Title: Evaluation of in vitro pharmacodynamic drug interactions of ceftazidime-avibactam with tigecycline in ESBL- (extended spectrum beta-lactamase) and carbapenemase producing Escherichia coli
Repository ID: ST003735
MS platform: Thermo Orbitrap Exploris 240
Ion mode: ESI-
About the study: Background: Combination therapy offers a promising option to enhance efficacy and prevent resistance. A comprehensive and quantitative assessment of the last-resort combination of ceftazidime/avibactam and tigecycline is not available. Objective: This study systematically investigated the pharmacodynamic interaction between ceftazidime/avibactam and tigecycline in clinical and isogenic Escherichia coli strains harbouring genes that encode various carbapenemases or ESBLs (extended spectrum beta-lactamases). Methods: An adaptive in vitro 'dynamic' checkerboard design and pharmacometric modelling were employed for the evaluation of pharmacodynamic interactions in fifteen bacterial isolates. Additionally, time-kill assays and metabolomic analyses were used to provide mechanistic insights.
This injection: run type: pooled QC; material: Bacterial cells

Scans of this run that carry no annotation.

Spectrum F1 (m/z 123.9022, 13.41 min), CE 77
70.0415	1,
94.0300	3,
123.9022	100

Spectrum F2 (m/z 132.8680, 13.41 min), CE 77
43.0191	2,
71.0139	10,
72.9934	2,
115.0035	16,
132.8681	100

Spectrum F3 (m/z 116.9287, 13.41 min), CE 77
69.0435	1,
73.0297	11,
99.9259	27,
105.9611	1,
116.9287	100

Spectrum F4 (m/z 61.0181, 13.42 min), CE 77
61.0181	100

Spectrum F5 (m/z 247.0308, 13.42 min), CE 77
64.9527	29,
65.0294	21,
77.0109	90,
98.1033	19,
124.0192	100,
181.9528	19

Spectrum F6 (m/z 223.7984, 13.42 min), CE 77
57.0500	7,
123.9021	100,
125.8999	76,
223.7983	19

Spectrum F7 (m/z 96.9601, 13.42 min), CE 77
78.9196	1,
78.9591	58,
79.9574	26,
96.9604	100

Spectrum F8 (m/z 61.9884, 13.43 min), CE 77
45.9935	6,
61.9884	100

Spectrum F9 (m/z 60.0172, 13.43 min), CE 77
60.0173	100

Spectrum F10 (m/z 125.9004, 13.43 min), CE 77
45.0991	2,
48.2724	2,
57.5371	2,
94.3185	2,
125.8999	100

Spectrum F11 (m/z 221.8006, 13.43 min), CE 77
51.0084	6,
56.4265	6,
80.1704	6,
85.7414	6,
104.1821	6,
105.4304	6,
123.9022	100,
183.6128	6,
198.6392	7,
221.8006	14

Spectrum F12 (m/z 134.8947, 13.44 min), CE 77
62.8921	1,
81.9977	1,
99.9259	16,
134.8948	100
